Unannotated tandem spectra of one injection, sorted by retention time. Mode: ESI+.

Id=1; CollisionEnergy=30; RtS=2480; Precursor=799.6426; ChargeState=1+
peak_mz,Height
56.056,0.36
109.007,0.47
109.102,0.43
150.857,0.43
257.921,0.45
270.985,0.44
436.703,0.50
515.367,0.53
640.768,0.54
799.638,1.00
$$$$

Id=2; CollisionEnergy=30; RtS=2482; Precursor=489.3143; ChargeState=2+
peak_mz,Height
80.055,0.09
87.045,0.19
89.061,1.00
91.593,0.44
102.068,0.07
133.086,0.95
149.118,0.15
177.113,0.37
178.200,0.07
199.126,0.07
221.138,0.10
272.934,0.06
327.253,0.10
660.716,0.07
$$$$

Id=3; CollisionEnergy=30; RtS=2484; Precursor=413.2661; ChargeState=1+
peak_mz,Height
158.084,0.12
182.236,0.16
186.010,0.12
208.958,0.16
226.968,0.26
251.004,0.76
269.014,1.00
287.023,0.13
301.141,0.16
311.061,0.63
327.350,0.12
$$$$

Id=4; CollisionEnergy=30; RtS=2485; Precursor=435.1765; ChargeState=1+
peak_mz,Height
57.034,0.36
64.949,0.14
65.037,0.16
75.045,0.73
84.045,0.18
93.056,1.00
123.006,0.18
132.045,0.57
276.940,0.19
290.771,0.21
$$$$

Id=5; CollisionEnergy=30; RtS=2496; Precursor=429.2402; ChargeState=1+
peak_mz,Height
160.150,0.51
229.963,0.48
327.078,1.00
343.805,0.50
$$$$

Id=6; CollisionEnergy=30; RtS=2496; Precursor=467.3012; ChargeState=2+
peak_mz,Height
73.029,0.06
80.055,0.08
87.045,0.08
89.061,1.00
91.594,0.15
102.068,0.15
124.081,0.11
131.071,0.07
133.086,0.80
146.094,0.06
149.117,0.10
155.099,0.07
177.112,0.35
221.139,0.07
$$$$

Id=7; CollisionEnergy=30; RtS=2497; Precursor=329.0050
peak_mz,Height
55.954,0.02
71.058,0.02
74.956,0.02
90.977,0.02
98.985,1.00
112.896,0.03
139.122,0.02
159.042,0.15
170.196,0.02
174.993,0.09
176.990,0.05
184.969,0.22
227.016,0.10
$$$$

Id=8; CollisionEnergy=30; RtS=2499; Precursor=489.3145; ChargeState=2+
peak_mz,Height
73.029,0.09
87.045,0.11
89.061,1.00
91.591,0.23
102.068,0.09
107.071,0.09
133.086,0.80
149.118,0.12
155.100,0.06
168.546,0.05
177.112,0.27
327.253,0.06
328.257,0.06
330.248,0.06
$$$$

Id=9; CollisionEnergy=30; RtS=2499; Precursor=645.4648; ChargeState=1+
peak_mz,Height
55.217,0.14
59.887,0.13
65.671,0.13
67.463,0.16
73.396,0.16
91.593,1.00
166.486,0.16
230.791,0.16
264.493,0.19
589.027,0.19
$$$$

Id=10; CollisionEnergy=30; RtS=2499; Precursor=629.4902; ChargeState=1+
peak_mz,Height
112.896,0.42
265.178,1.00
366.735,0.46
403.941,0.45
552.456,0.42
629.489,0.91
$$$$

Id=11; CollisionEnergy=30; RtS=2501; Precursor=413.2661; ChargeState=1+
peak_mz,Height
71.045,0.10
106.112,0.12
122.925,0.12
162.076,0.13
186.936,0.15
192.179,0.11
208.955,0.13
226.967,0.36
251.003,0.79
269.014,1.00
311.061,0.79
$$$$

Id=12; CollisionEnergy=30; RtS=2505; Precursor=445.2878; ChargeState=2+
peak_mz,Height
69.071,0.09
71.086,0.10
73.029,0.11
80.055,0.13
87.045,0.16
89.061,1.00
91.591,0.23
102.068,0.12
133.086,0.81
149.118,0.15
155.098,0.09
177.112,0.27
203.128,0.50
359.031,0.15
$$$$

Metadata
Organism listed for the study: Reticulitermes speratus
MS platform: Q Exactive
Run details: tissue: Worker midgut content; isolate: WMC_MT548; organism: Reticulitermes speratus
Repository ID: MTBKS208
